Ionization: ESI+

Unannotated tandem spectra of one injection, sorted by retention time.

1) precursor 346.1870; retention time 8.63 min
tall (> 50 %): 103.0575 181.0956 182.1009 196.1182 197.1227 198.1332
medium (15–50 %): 79.0575 166.0820 167.0801 183.1084 194.1029 195.1089 208.1159 210.1338

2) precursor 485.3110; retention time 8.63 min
tall (> 50 %): 91.0559 133.1039 147.0855 219.1831 376.0672 440.0662
medium (15–50 %): 112.0802 117.0725 166.9867 174.9899 267.1347 273.1665 292.9777 390.0789

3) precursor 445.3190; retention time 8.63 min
tall (> 50 %): 93.0738 105.0732 119.0889 131.0894 143.0905 145.1059
medium (15–50 %): 91.0576 95.0890 133.1048 157.1063 159.1231 169.1034 181.1065 183.1214

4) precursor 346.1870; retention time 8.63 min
tall (> 50 %): 103.0579 182.1030 196.1156 197.1240 198.1331
medium (15–50 %): 181.0945 183.1087 194.1014 195.1098 208.1176 210.1355
short (≤ 15 %): 79.0584 107.0529 254.1210

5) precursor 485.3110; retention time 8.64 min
tall (> 50 %): 133.1068 167.9502 192.1413 363.8512 416.0526
medium (15–50 %): 88.9521 91.0607 104.0638 111.1064 133.0279 172.1138 292.1079 305.9943 427.2862

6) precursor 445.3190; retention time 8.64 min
tall (> 50 %): 91.0585 93.0734 105.0737 107.0899 119.0901 131.0888 143.0903 145.1064 157.1051 159.1217 183.1208 197.1368
medium (15–50 %): 133.1056 185.1385

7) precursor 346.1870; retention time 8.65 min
tall (> 50 %): 103.0583 182.1017 196.1179 198.1333
medium (15–50 %): 77.0424 79.0570 107.0534 165.0729 168.0825 181.0924 183.1098 194.1023 197.1233 270.1308

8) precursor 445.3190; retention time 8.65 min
tall (> 50 %): 91.0575 93.0733 105.0741 119.0899 131.0900 143.0903 145.1055 183.1217
medium (15–50 %): 117.0741 133.1050 155.0894 169.1065 181.1062 195.1228

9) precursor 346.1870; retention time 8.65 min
tall (> 50 %): 103.0587 182.1027 196.1174 198.1323
medium (15–50 %): 79.0580 181.0972 183.1080 194.1023 195.1072 197.1221 208.1199 210.1334
short (≤ 15 %): 91.0575 197.1361

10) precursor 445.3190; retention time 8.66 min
tall (> 50 %): 91.0580 93.0736 105.0739 119.0895 131.0893 145.1060 197.1379
medium (15–50 %): 107.0884 133.1051 143.0903 157.1061 169.1066 171.1192 195.1211

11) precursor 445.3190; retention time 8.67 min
tall (> 50 %): 91.0574 105.0736 131.0886 143.0883 145.1049 171.1213
medium (15–50 %): 93.0733 117.0738 119.0881 133.1055 155.0891 157.1050 169.1043 197.1387

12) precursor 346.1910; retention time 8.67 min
tall (> 50 %): 91.0576 103.0574 182.1005 196.1203 198.1348
medium (15–50 %): 79.0562 107.0533 181.0981 183.1072 194.1005 195.1140 197.1234 208.1133 210.1316

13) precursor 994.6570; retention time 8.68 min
tall (> 50 %): 199.1860 227.1801 310.2104 328.2122 423.2940 441.2974
medium (15–50 %): 86.0994 183.1172 201.1307 229.1234 296.2043 342.2123 395.2732 554.3849

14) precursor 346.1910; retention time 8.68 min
tall (> 50 %): 103.0579 196.1140 198.1346
medium (15–50 %): 77.0418 91.0578 107.0515 168.0841 181.1049 182.1024 183.1060 184.1157 195.1083 330.0573 346.1873

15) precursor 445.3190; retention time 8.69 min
tall (> 50 %): 91.0571 93.0731 105.0731 119.0897 131.0889 145.1062
medium (15–50 %): 107.0883 133.1055 143.0902 147.0714 157.1044 195.1208 209.1388 221.1392

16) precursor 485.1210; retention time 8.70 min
tall (> 50 %): 485.1208
medium (15–50 %): 133.1055
short (≤ 15 %): 91.0551 106.0748 119.0916 121.0744 132.0541 132.0829 133.0273 149.0472 216.1406 228.1109 325.1582 444.1128

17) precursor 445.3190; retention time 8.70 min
tall (> 50 %): 91.0574 93.0739 95.0878 105.0734 117.0737 119.0888 131.0891 143.0911 145.1051 159.1206 169.1056
medium (15–50 %): 133.1048 157.1067 183.1232

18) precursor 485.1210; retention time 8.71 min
tall (> 50 %): 161.0950 485.1231
medium (15–50 %): 86.1028 91.0559 133.1071 155.9958 179.0883 181.0998 193.1414 203.1468 275.0963 279.0081 292.9944 378.0522

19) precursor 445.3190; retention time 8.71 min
tall (> 50 %): 91.0579 93.0730 105.0744 119.0893 131.0891 145.1052
medium (15–50 %): 133.1051 143.0908 147.0701 155.0892 171.1225 181.1065 183.1205 209.1398

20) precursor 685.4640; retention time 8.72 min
tall (> 50 %): 86.0996 199.1853 201.1299 227.1823
medium (15–50 %): 229.1255 328.1934
short (≤ 15 %): 121.0185 161.0963 183.1147 185.1632 187.1102 213.1630 215.1089 295.2487

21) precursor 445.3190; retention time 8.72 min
tall (> 50 %): 91.0583 105.0734 131.0890 133.1051 143.0911 145.1042
medium (15–50 %): 93.0737 107.0903 119.0901 129.0760 157.1066 171.1201 183.1223 195.1201

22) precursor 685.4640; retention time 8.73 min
tall (> 50 %): 86.1002 199.1861 201.1303 227.1822
medium (15–50 %): 328.1933
short (≤ 15 %): 72.0824 132.1059 183.1149 185.1722 200.1864 215.1078 229.1198 329.1981 342.2091

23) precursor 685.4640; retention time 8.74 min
tall (> 50 %): 86.0998 199.1860 227.1812
medium (15–50 %): 201.1283 229.1225 328.1935
short (≤ 15 %): 154.1627 200.1905 213.1609 228.1811 267.2535 281.2289 296.2039 342.2110

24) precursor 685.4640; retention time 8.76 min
tall (> 50 %): 86.1002 199.1856 201.1279 227.1808
medium (15–50 %): 185.1700 229.1262 328.1918
short (≤ 15 %): 154.1620 183.1178 213.1642 215.1072 228.1846 329.1915 342.2094

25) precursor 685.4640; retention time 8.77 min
tall (> 50 %): 86.1005 199.1855 201.1276 227.1826
medium (15–50 %): 328.1924
short (≤ 15 %): 132.1023 183.1181 185.1707 200.1874 215.1080 229.1248 267.2456 296.2025 342.2081

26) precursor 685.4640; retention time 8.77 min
tall (> 50 %): 86.0998 199.1858 201.1290 227.1808
medium (15–50 %): 229.1256 328.1942
short (≤ 15 %): 183.1181 185.1744 200.1910 215.1031 228.1839 267.2504 342.2090 441.2835

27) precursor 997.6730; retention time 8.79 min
tall (> 50 %): 86.1001 199.1862 227.1809 310.2078 311.2102 328.2087 329.2134 441.2936 442.2980
medium (15–50 %): 200.1869 201.1285 228.1843 424.2952 443.2986

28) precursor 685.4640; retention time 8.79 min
tall (> 50 %): 86.1005 199.1857 227.1812
medium (15–50 %): 200.1866 201.1290 328.1945
short (≤ 15 %): 154.1641 185.1682 215.1089 228.1840 229.1231 296.2014 342.2101 406.1159

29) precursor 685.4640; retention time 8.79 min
tall (> 50 %): 86.0998 199.1851 201.1280
medium (15–50 %): 227.1797 229.1208 328.1942
short (≤ 15 %): 72.0866 185.1710 200.1885 213.1658 215.1091 228.1840 342.2090 441.2773

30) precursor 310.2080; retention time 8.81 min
tall (> 50 %): 181.0915 182.1003 196.1162 198.1313
medium (15–50 %): 91.0537 129.0744 165.0756 167.0739 168.0869 180.0902 183.1107 195.1137 197.1266 210.1355

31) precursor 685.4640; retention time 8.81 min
tall (> 50 %): 86.0997 199.1861 227.1806
medium (15–50 %): 200.1892 201.1291 229.1255 328.1947
short (≤ 15 %): 183.1208 185.1706 215.1092 296.2001 342.2120 406.1147 441.2639

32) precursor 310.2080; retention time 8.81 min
tall (> 50 %): 182.0989 196.1176
medium (15–50 %): 141.0739 166.0822 167.0809 181.0997 183.1110 198.1349
short (≤ 15 %): 91.0534 129.0710 165.0739 168.0853 184.1171 197.1233

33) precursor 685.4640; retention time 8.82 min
tall (> 50 %): 86.0997 199.1847 201.1311 227.1815
medium (15–50 %): 183.1169 185.1690 200.1903 229.1217 245.1922 328.1911 406.1132
short (≤ 15 %): 215.1053 267.2519 390.0834

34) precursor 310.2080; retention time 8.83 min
tall (> 50 %): 181.0929 182.0998 196.1182
medium (15–50 %): 165.0767 166.0819 183.1092 197.1242 198.1309 209.8790 212.1480
short (≤ 15 %): 142.0796 167.0800 168.0860 170.0951

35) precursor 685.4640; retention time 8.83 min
tall (> 50 %): 86.0996 199.1848 201.1280
medium (15–50 %): 183.1199 227.1810 328.1950 406.1132
short (≤ 15 %): 200.1918 215.1046 228.1775 229.1223 267.2507 296.2022 329.1931

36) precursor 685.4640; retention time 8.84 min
tall (> 50 %): 86.1000 199.1867 227.1823
medium (15–50 %): 201.1310 406.1171
short (≤ 15 %): 200.1894 213.1671 229.1234 328.1947 329.2025 342.2054 407.1183 418.1106 441.2900

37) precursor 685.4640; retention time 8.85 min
tall (> 50 %): 86.1003 199.1857 227.1828
medium (15–50 %): 138.0902 185.1701 201.1278 202.1322 328.1982 406.1178 486.1195
short (≤ 15 %): 183.1214 200.1862 267.2473 448.1303

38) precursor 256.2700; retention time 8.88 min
tall (> 50 %): 88.0790 102.0960 256.2710
medium (15–50 %): 69.0736 70.0738 71.0892 74.0633 83.0903 93.0767 116.1109 130.1257
short (≤ 15 %): 72.0857 77.0404 86.0625

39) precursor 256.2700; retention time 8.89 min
tall (> 50 %): 88.0800 102.0956
medium (15–50 %): 74.0643 83.0866 256.2675
short (≤ 15 %): 67.0526 71.0519 77.0407 89.0842 93.0750 103.1014 107.0883 117.1151 145.1361

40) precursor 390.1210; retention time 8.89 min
tall (> 50 %): 167.9995 390.1203
medium (15–50 %): 124.0273 207.0045 219.0084 250.9805 291.0013 304.0102
short (≤ 15 %): 97.0129 151.0431 220.0112 252.9700 306.0228 376.0721

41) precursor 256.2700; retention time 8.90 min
tall (> 50 %): 88.0781 102.0943
medium (15–50 %): 83.0879 89.0798 91.0231 116.1113 158.1563
short (≤ 15 %): 71.0816 74.0613 81.0708 83.0580 85.1020 95.0876 118.0780

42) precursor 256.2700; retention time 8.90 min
tall (> 50 %): 88.0788 102.0950
medium (15–50 %): 71.0520 74.0623 97.1032 116.1135 256.2701
short (≤ 15 %): 81.0717 85.1065 86.0980 89.0831 93.0762 95.0898 116.1042

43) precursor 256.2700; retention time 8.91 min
tall (> 50 %): 88.0799 102.0938
medium (15–50 %): 95.0889 256.2700
short (≤ 15 %): 69.0731 74.0667 83.0890 91.0556 105.0746 109.1054 116.1092 130.1271 135.0716 167.0877

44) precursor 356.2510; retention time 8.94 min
tall (> 50 %): 106.0540
medium (15–50 %): 60.0468 81.0739 88.0427 95.0888
short (≤ 15 %): 69.0738 83.0931 84.0451 84.0529 85.1027 86.0640 97.1040 102.0595 109.1060

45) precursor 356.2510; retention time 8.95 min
tall (> 50 %): 106.0534
medium (15–50 %): 81.0737 88.0419 95.0900
short (≤ 15 %): 60.0468 67.0576 83.0879 84.0481 93.0742 96.0909 97.1057 102.0608 109.1023 123.1191

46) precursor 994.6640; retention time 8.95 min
tall (> 50 %): 227.1804 310.2057 328.2106 441.2927
medium (15–50 %): 86.0992 199.1862 201.1292 229.1255 311.2080 342.2076 395.2752 423.2919 442.3004 554.3868

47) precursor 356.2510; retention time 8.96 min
tall (> 50 %): 106.0534
medium (15–50 %): 81.0734 84.0484 88.0427 95.0895 109.1041
short (≤ 15 %): 60.0481 67.0585 77.0422 82.0757 97.1030 102.0604 230.2578 340.2865

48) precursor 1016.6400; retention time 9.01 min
tall (> 50 %): 1016.6432
short (≤ 15 %): 391.2739 463.2593 481.2774 594.3586 629.4327 700.4743 707.4431 708.4476 772.4618 773.4648 790.4711 903.5564 904.5622

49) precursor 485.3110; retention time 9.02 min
tall (> 50 %): 443.1538 467.1474
medium (15–50 %): 91.0599 117.0672 126.1111 133.1005 140.1094 147.1194 376.0617 377.1112
short (≤ 15 %): 170.9863 309.0645 376.1096 445.1426

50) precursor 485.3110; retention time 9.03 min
tall (> 50 %): 374.0895 443.1475 467.1487
medium (15–50 %): 147.1158 444.1452 458.1458 468.1613 468.7780 469.1413
short (≤ 15 %): 126.0959 133.1053 205.9839 351.0833 482.6808

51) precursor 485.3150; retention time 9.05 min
tall (> 50 %): 443.1442 467.1493
medium (15–50 %): 133.1057 350.0826 374.0929 375.0874 444.1507 468.1407
short (≤ 15 %): 125.0387 348.0450 376.0940 382.0487 457.1517 476.4064

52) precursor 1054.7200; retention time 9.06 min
tall (> 50 %): 370.2663 483.3526
medium (15–50 %): 227.1810 371.2690 441.2794
short (≤ 15 %): 86.0997 199.1856 201.1283 240.2388 328.1937 342.2709 484.3560 596.4387 685.4645

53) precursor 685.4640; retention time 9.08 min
tall (> 50 %): 86.0997 199.1849 201.1298 227.1821
medium (15–50 %): 185.1695 229.1212 328.1929
short (≤ 15 %): 183.1163 200.1857 215.1051 228.1845 267.2442 329.1990 342.2129

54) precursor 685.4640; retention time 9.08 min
tall (> 50 %): 86.1000 199.1873 201.1283 227.1828
medium (15–50 %): 183.1188 215.1073 229.1235 328.1925
short (≤ 15 %): 154.1642 185.1708 200.1896 213.1619 245.1917 253.2359

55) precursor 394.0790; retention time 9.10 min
tall (> 50 %): 292.9819 305.9887 376.0681
medium (15–50 %): 169.9760 209.1145 220.9899 251.9530 252.9623 291.9729 293.9863 294.9800 377.0703
short (≤ 15 %): 141.9830 378.0650

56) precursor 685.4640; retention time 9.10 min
tall (> 50 %): 86.1003 199.1851 201.1281 227.1812
medium (15–50 %): 185.1714 215.1081 328.1947
short (≤ 15 %): 87.1001 183.1169 200.1879 213.1635 229.1223 267.2516 395.2720

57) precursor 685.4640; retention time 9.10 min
tall (> 50 %): 86.1004 199.1865 227.1820
medium (15–50 %): 183.1197 201.1291 229.1208 328.1921
short (≤ 15 %): 72.0834 185.1697 202.1255 213.1646 228.1856 342.2110 441.2872

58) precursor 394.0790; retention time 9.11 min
tall (> 50 %): 292.9820 305.9893 376.0685
medium (15–50 %): 169.9783 220.9902 251.9536 252.9623 291.9735 293.9860 334.0221 377.0726
short (≤ 15 %): 209.1166 222.9508 294.9820

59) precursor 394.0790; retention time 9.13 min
tall (> 50 %): 292.9815 305.9907 376.0688
medium (15–50 %): 169.9764 220.9890 251.9541 252.9604 291.9738 293.9861 377.0714
short (≤ 15 %): 206.9972 209.1150 222.9521 320.0052

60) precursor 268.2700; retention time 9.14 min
tall (> 50 %): 86.1000 268.2709
short (≤ 15 %): 67.0574 69.0753 79.0591 81.0748 84.0838 87.1038 112.0795 140.1102 142.1281 156.1422 170.1573 184.1738
